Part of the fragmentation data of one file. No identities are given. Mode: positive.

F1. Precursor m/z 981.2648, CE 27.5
178.0622 48
313.0698 42
344.0885 75
345.0963 40
639.1120 56
687.1691 999
688.1725 87

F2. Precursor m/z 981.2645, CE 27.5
178.0621 47
191.0336 43
313.0698 41
344.0883 87
345.0962 52
639.1118 60
687.1688 999
688.1725 67

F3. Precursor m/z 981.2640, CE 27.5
178.0622 117
285.0748 61
312.0623 89
313.0695 117
315.0499 111
329.0652 83
330.0725 61
344.0885 272
345.0961 165
687.1694 999

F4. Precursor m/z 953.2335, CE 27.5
153.0180 83
415.0434 69
445.0960 72
450.0945 55
645.1229 999
646.1260 66

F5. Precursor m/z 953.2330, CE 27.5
153.0181 99
287.0546 149
415.0436 77
445.0960 82
450.0941 65
627.1119 44
645.1229 999
646.1265 104

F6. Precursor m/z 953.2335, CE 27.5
153.0180 83
415.0434 69
445.0960 72
450.0945 55
645.1229 999
646.1260 66

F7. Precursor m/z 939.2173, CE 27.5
153.0181 97
415.0436 72
445.0958 84
450.0938 63
631.1076 50
645.1229 999
646.1260 57

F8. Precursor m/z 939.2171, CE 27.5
153.0181 106
415.0440 73
445.0969 69
450.0942 55
627.1123 40
645.1232 999
646.1262 84

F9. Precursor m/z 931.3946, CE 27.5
107.0858 47
178.0622 42
255.0285 44
287.0547 50
315.0494 368
330.0728 159
345.0962 999
619.2891 98
637.2994 105

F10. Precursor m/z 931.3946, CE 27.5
107.0858 47
178.0622 42
255.0285 44
287.0547 50
315.0494 368
330.0728 159
345.0962 999
619.2891 98
637.2994 105

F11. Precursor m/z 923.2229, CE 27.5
137.0233 119
415.0441 102
418.1052 48
445.0938 131
446.0994 76
450.0945 198
611.1178 149
629.1283 999
630.1312 74

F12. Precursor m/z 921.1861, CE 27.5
178.0622 55
255.0285 80
287.0545 88
315.0494 472
330.0730 201
345.0963 999
519.1295 60
577.0968 208
